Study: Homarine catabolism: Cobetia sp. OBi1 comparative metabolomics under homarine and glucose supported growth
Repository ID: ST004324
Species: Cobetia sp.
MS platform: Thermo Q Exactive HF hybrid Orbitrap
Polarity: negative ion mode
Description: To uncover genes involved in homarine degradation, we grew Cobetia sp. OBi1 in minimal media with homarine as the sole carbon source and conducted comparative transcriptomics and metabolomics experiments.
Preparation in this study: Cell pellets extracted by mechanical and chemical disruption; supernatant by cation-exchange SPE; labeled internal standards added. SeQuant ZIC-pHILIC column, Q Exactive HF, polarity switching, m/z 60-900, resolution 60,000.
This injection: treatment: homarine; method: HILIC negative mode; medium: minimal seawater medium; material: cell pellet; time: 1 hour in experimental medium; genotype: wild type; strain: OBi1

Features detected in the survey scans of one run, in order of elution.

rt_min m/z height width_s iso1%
8.24 115.075 1.4e5 47 -
8.24 101.023 1.2e5 88 -
8.24 410.837 5.7e4 25 -
8.24 334.857 5.4e4 22 -
8.26 137.940 1.2e5 187 -
8.26 98.966 7.6e4 9 -
8.26 194.940 6.5e4 20 -
8.26 290.007 5.1e4 38 -
8.26 276.864 4.2e4 20 -
8.26 310.903 3.8e4 15 -
8.27 93.020 4.1e4 10 -
8.29 214.081 1.2e5 30 -
8.29 235.954 5.1e4 9 -
8.29 408.839 4.6e4 16 -
8.29 227.440 4.3e4 16 -
8.29 110.024 3.0e4 29 -
8.29 116.034 2.8e4 11 -
8.31 333.859 7.2e4 37 -
8.31 256.086 2.6e4 29 -
8.32 90.970 4.4e4 59 -
8.32 300.009 3.3e4 36 -
8.32 129.018 2.7e4 9 -
8.34 120.056 1.8e5 18 -
8.34 136.051 1.6e5 4 -
8.34 88.003 1.4e5 49 -
8.34 130.040 1.3e5 4 -
8.34 118.040 1.0e5 23 -
8.34 147.067 9.2e4 9 -
8.34 175.062 8.3e4 4 -
8.34 90.009 6.5e4 14 -
8.34 173.082 6.2e4 7 -
8.34 116.024 5.7e4 13 -
8.34 134.071 4.2e4 22 -
8.34 144.056 4.0e4 19 -
8.34 84.019 4.0e4 8 -
8.34 119.024 3.9e4 22 -
8.34 172.062 3.6e4 18 -
8.34 119.060 3.3e4 8 -
8.34 146.035 3.0e4 9 -
8.34 135.056 2.9e4 10 -
8.36 257.734 1.8e5 11 -
8.36 259.732 1.5e5 13 -
8.36 116.071 1.5e5 24 -
8.36 261.730 7.5e4 11 -
8.36 127.896 4.7e4 19 -
8.36 283.630 2.9e4 29 -
8.38 91.021 1.2e5 38 -
8.38 255.736 8.3e4 10 -
8.38 154.042 6.0e4 16 -
8.38 126.055 2.7e4 25 -
8.39 61.002 1.5e5 7 -
8.39 125.899 1.2e5 19 -
8.39 227.436 3.7e4 14 -
8.39 175.021 3.1e4 11 -
8.39 88.987 2.9e4 21 -
8.41 138.875 2.0e5 25 -
8.41 176.817 1.4e5 19 -
8.41 136.012 1.1e5 15 -
8.41 346.872 1.1e5 15 -
8.41 177.078 5.5e4 15 -
8.41 217.779 4.9e4 15 -
8.41 146.072 4.7e4 15 -
8.41 312.851 2.9e4 9 -
8.41 93.017 2.8e4 13 -
8.43 178.815 2.1e5 17 -
8.43 124.121 1.8e5 26 -
8.43 150.041 1.7e5 14 -
8.43 348.870 7.8e4 15 -
8.43 194.906 7.4e4 34 -
8.43 152.035 4.2e4 15 -
8.43 142.050 2.7e4 49 -
8.44 213.784 1.8e5 14 -
8.44 140.985 1.3e5 76 -
8.44 215.781 1.2e5 15 -
8.44 211.786 1.1e5 12 -
8.44 98.955 2.7e4 17 -
8.46 436.834 4.1e4 17 -
8.46 336.328 3.2e4 13 -
8.46 61.009 3.1e4 14 -
8.48 180.812 8.2e4 20 -
8.48 152.042 2.8e4 16 -
8.49 136.877 1.9e5 24 -
8.49 243.062 7.5e4 15 -
8.49 198.078 4.1e4 20 -
8.49 156.996 2.7e4 38 -
8.51 114.935 2.2e5 4 -
8.51 131.035 1.1e5 18 -
8.51 110.035 1.1e5 11 -
8.51 138.066 6.3e4 4 -
8.51 84.027 4.2e4 38 -
8.51 129.030 4.0e4 97 -
8.51 310.929 3.9e4 15 -
8.51 261.984 3.6e4 26 -
8.51 129.055 3.4e4 42 -
8.51 133.040 3.0e4 8 -
8.51 225.089 2.8e4 12 -
8.51 173.046 2.7e4 28 -
8.53 297.153 3.4e4 13 -
8.53 99.044 3.2e4 13 -
8.53 61.004 3.0e4 14 -
8.53 182.810 2.6e4 11 -
8.53 120.031 2.6e4 10 -
8.55 140.872 7.1e4 21 -
8.55 189.016 6.1e4 16 -
8.55 232.950 5.6e4 15 -
8.55 314.924 4.7e4 18 -
8.55 93.019 4.2e4 12 -
8.55 211.280 2.7e4 14 -
8.55 358.856 2.6e4 21 -
8.56 230.952 5.2e4 11 -
8.56 76.958 3.3e4 49 -
8.56 61.008 2.7e4 14 -
8.58 268.976 1.0e5 20 -
8.58 118.890 3.1e4 11 -
8.60 114.935 2.1e5 17 -
8.60 312.926 7.2e4 19 -
8.60 266.979 5.0e4 24 -
8.60 94.963 4.1e4 14 -
8.61 174.946 7.3e4 17 -
8.61 116.892 7.1e4 19 -
8.61 114.895 7.1e4 18 -
8.61 328.169 6.1e4 10 -
8.61 132.899 5.3e4 64 -
8.61 273.102 4.9e4 13 -
8.61 374.869 4.4e4 16 -
8.61 258.057 2.8e4 12 -
8.63 173.828 6.6e4 26 -
8.63 242.104 5.3e4 27 -
8.63 376.867 4.0e4 21 -
8.65 112.998 2.6e5 32 -
8.65 218.103 4.1e4 10 -
8.65 251.078 3.9e4 24 -
8.65 227.438 3.7e4 39 -
8.66 161.045 6.2e4 83 -
8.66 140.071 3.6e4 28 -
8.68 136.891 2.6e5 77 -
8.68 270.974 4.2e4 21 -
8.68 329.153 3.1e4 18 -
8.68 93.019 2.8e4 8 -
8.70 128.071 8.0e4 15 -
8.70 172.948 5.9e4 11 -
8.70 147.029 4.8e4 37 -
8.70 155.910 3.9e4 14 -
8.70 238.128 2.9e4 24 -
8.71 171.831 2.3e5 30 -
8.71 157.908 3.4e4 22 -
8.73 74.961 7.4e4 39 -
8.73 269.055 2.8e4 10 -
8.75 65.013 2.4e5 6 -
8.75 145.051 2.1e5 6 -
8.75 92.024 2.0e5 6 -
8.75 223.029 1.2e5 36 -
8.75 134.035 1.0e5 13 -
8.75 130.995 9.8e4 9 -
8.75 108.019 8.7e4 5 -
8.75 171.067 8.4e4 6 -
8.75 118.040 7.7e4 11 -
8.75 256.060 6.9e4 28 -
8.75 186.078 6.2e4 9 -
8.75 69.008 4.7e4 4 -
8.75 84.019 4.3e4 11 -
8.75 175.062 3.9e4 9 -
8.75 116.024 3.6e4 8 -
8.75 198.078 3.3e4 9 -
8.75 146.035 3.2e4 4 -
8.75 392.883 3.1e4 37 -
8.75 94.996 3.1e4 29 -
8.75 178.054 3.0e4 42 -
8.75 165.040 2.8e4 8 -
8.75 184.062 2.7e4 28 -
8.75 174.077 2.7e4 10 -
8.75 118.951 2.6e4 38 -
8.77 120.056 1.3e5 11 -
8.77 131.035 1.1e5 6 -
8.77 157.051 9.6e4 6 -
8.77 133.051 9.5e4 11 -
8.77 130.040 9.2e4 11 -
8.77 122.035 8.6e4 6 -
8.77 212.928 8.4e4 63 -
8.77 150.067 6.4e4 6 -
8.77 93.008 6.2e4 13 -
8.77 199.805 4.6e4 34 -
8.77 187.062 3.7e4 5 -
8.77 177.078 3.5e4 8 -
8.77 172.062 3.3e4 12 -
8.77 335.903 3.3e4 44 -
8.77 146.072 3.3e4 7 -
8.78 90.009 6.3e4 9 -
8.78 94.963 3.4e4 38 -
8.80 227.023 5.6e4 35 -
8.80 247.061 3.8e4 45 -
8.80 67.029 3.4e4 16 -
8.83 211.931 1.3e5 62 -
8.83 364.890 5.9e4 57 -
8.85 188.092 1.0e5 24 -
8.85 130.888 7.7e4 18 -
8.87 225.026 1.4e5 36 -
8.87 233.924 5.7e4 42 -
8.87 132.885 4.0e4 42 -
8.90 96.951 5.4e4 19 -
8.90 96.723 3.2e4 15 -
8.92 311.912 9.7e4 50 -
8.92 108.901 8.6e4 31 -
8.92 116.003 5.4e4 31 -
8.92 259.921 5.0e4 33 -
8.92 366.887 3.4e4 13 -
8.93 61.996 2.7e5 10 -
8.93 288.909 2.3e5 60 -
8.93 258.921 2.3e5 42 -
8.93 336.899 1.3e5 48 -
8.93 197.808 6.8e4 29 -
8.93 162.838 3.5e4 23 -
8.95 196.065 1.1e5 74 -
8.95 315.905 3.6e4 12 -
8.97 112.998 2.5e5 7 -
8.97 329.923 1.4e5 43 -
8.97 195.811 6.6e4 24 -
8.98 66.009 3.2e4 8 -
9.00 276.932 1.1e5 49 -
9.02 314.906 1.4e5 50 -
9.02 210.938 5.3e4 29 -
9.02 333.916 4.3e4 35 -
9.03 251.078 1.0e5 14 -
9.03 96.723 3.2e4 7 -
9.05 130.995 1.4e5 22 -
9.05 100.970 1.0e5 25 -
9.05 125.035 6.0e4 26 -
9.05 390.887 5.0e4 42 -
9.05 152.883 3.0e4 58 -
9.07 121.099 6.5e4 13 -
9.07 61.027 3.2e4 21 -
9.08 114.935 1.9e5 45 -
9.08 254.939 2.6e4 15 -
9.10 214.079 4.2e4 7 -
9.10 114.055 3.4e4 22 -
9.11 210.059 7.0e4 17 -
9.11 141.001 5.0e4 36 -
9.11 68.024 4.6e4 4 -
9.11 283.088 4.5e4 14 -
9.11 146.024 3.3e4 15 -
9.11 337.899 3.2e4 13 -
9.11 158.016 3.1e4 14 -
9.11 277.932 2.6e4 33 -
9.13 93.020 1.2e5 10 -
9.13 214.081 7.0e4 34 -
9.13 96.987 5.7e4 7 -
9.13 275.936 4.1e4 53 -
9.13 386.104 3.4e4 32 -
9.13 132.992 3.2e4 33 -
9.13 414.089 2.8e4 13 -
9.15 130.888 8.5e4 28 -
9.15 257.925 6.7e4 40 -
9.15 412.092 4.0e4 12 -
9.15 406.903 2.8e4 31 -
9.16 323.047 1.7e5 14 -
9.16 187.097 8.0e4 15 -
9.16 120.031 2.8e4 8 -
9.18 325.044 5.6e4 13 -
9.18 641.311 3.8e4 16 -
9.19 287.070 1.4e5 15 -
9.19 128.891 8.4e4 39 -
9.19 234.922 3.9e4 42 -
9.19 150.041 3.1e4 16 -
9.19 162.067 2.8e4 18 -
9.21 132.945 2.7e4 8 -
9.21 123.019 2.6e4 11 -
9.24 92.024 2.0e5 11 -
9.24 65.013 1.7e5 6 -
9.24 66.009 9.3e4 10 -
9.24 122.035 8.8e4 7 -
9.24 93.008 7.1e4 11 -
9.24 194.804 7.1e4 39 -
9.24 186.078 6.5e4 18 -
9.24 214.081 6.3e4 19 -
9.24 69.008 5.6e4 10 -
9.24 84.019 4.9e4 13 -
9.24 172.028 4.5e4 27 -
9.24 149.046 4.2e4 25 -
9.24 177.078 4.1e4 31 -
9.24 67.029 2.6e4 8 -
9.26 131.035 1.2e5 11 -
9.26 112.014 8.1e4 14 -
9.26 180.066 7.7e4 16 -
9.26 108.019 5.5e4 6 -
9.26 196.801 4.6e4 33 -
9.26 162.842 3.8e4 58 -
9.26 366.887 3.7e4 21 -
9.26 98.984 2.6e4 16 -
9.27 677.287 6.1e4 15 -
9.29 229.119 4.2e4 14 -
9.29 185.010 3.2e4 23 -
9.29 156.996 2.9e4 11 -
9.29 123.008 2.8e4 35 -
9.31 248.052 2.7e5 66 -
9.31 108.901 1.1e5 47 -
9.31 250.049 1.1e5 54 -
9.31 216.088 4.5e4 17 -
9.31 95.985 4.3e4 41 -
9.31 290.906 2.6e4 7 -
9.34 96.921 1.5e5 43 -
9.34 97.975 3.1e4 38 -
9.34 173.046 2.9e4 21 -
9.35 287.912 9.2e4 59 -
9.37 61.001 2.1e5 34 -
9.37 96.986 8.5e4 25 -
9.37 289.909 4.2e4 21 -
9.37 118.000 4.0e4 59 -
9.37 420.617 2.9e4 9 -
9.38 204.088 1.7e5 12 -
9.38 130.995 1.3e5 40 -
9.38 120.056 1.1e5 7 -
9.38 133.051 9.7e4 13 -
9.38 90.009 6.5e4 10 -
9.38 147.067 6.4e4 6 -
9.38 158.560 4.2e4 13 -
9.38 227.451 4.1e4 26 -
9.38 198.078 3.8e4 17 -
9.38 172.062 3.0e4 14 -
9.38 270.899 3.0e4 10 -
9.38 236.928 2.6e4 8 -
9.40 110.898 8.6e4 72 -
9.40 97.216 4.5e4 25 -
9.40 61.017 4.1e4 20 -
9.40 159.596 2.8e4 13 -
9.41 196.057 1.6e5 14 -
9.41 111.055 1.0e5 16 -
9.41 219.033 4.5e4 13 -
9.41 319.163 3.2e4 4 -
9.41 319.007 2.9e4 26 -
9.41 112.027 2.7e4 9 -
9.43 139.050 8.7e4 13 -
9.43 113.071 6.9e4 9 -
9.43 192.806 4.5e4 57 -
9.43 62.984 3.5e4 35 -
9.43 196.052 3.1e4 12 -
9.43 116.034 2.9e4 40 -
9.44 159.114 5.5e4 14 -
9.44 267.055 3.4e4 12 -
9.44 74.024 3.3e4 10 -
9.46 160.075 2.5e5 14 -
9.46 257.939 6.7e4 18 -
9.46 61.017 5.0e4 8 -
9.46 97.019 3.1e4 5 -
9.47 249.062 1.2e5 11 -
9.47 142.063 1.0e5 12 -
9.47 96.951 9.7e4 53 -
9.47 252.942 9.4e4 63 -
9.47 159.039 5.5e4 13 -
9.47 175.072 4.7e4 13 -
9.47 84.044 4.2e4 13 -
9.47 217.014 3.8e4 9 -
9.47 115.014 3.7e4 38 -
9.47 150.886 3.1e4 14 -
9.49 213.020 2.7e5 12 9
9.49 128.998 1.9e5 77 -
9.49 198.954 1.3e5 56 -
9.49 170.996 3.6e4 36 -
9.49 333.916 3.2e4 7 -
9.49 251.945 3.1e4 8 -
9.49 100.039 2.6e4 14 -
9.50 82.971 1.7e5 62 -
9.50 103.998 5.8e4 21 -
9.52 96.921 1.6e5 17 -
9.52 234.931 4.4e4 19 -
9.52 198.078 4.3e4 12 -
9.52 285.039 4.2e4 14 -
9.52 81.045 3.7e4 6 -
9.52 117.066 3.5e4 14 -
9.52 162.838 3.1e4 7 -
9.52 146.071 2.7e4 12 -
9.54 361.092 5.0e4 18 -
9.54 200.931 3.4e4 25 -
9.54 80.024 3.4e4 23 -
9.54 292.892 2.7e4 13 -
9.55 197.958 4.4e4 45 -
9.57 251.078 1.5e5 12 -
9.57 268.902 7.0e4 33 -
9.57 63.991 7.0e4 45 -
9.57 358.981 5.4e4 18 -
9.58 516.992 2.7e4 16 -
9.60 98.947 3.6e4 55 -
9.60 310.902 2.7e4 8 -
9.62 319.241 2.8e4 21 -
9.63 132.886 3.1e4 22 -
9.65 116.003 6.7e4 10 -
9.65 247.061 4.1e4 30 -
9.68 96.921 1.1e5 4 -
9.68 108.019 5.3e4 5 -
9.68 84.019 4.8e4 4 -
9.68 468.981 4.0e4 15 -
9.68 352.990 3.7e4 17 -
9.68 138.066 3.6e4 5 -
9.68 348.998 3.0e4 21 -
9.68 104.024 3.0e4 10 -
9.68 114.925 2.7e4 12 -
9.68 191.989 2.7e4 16 -
9.70 305.977 6.9e4 24 -
9.70 513.996 3.8e4 14 -
9.70 222.010 3.1e4 18 -
9.71 225.017 1.4e5 15 -
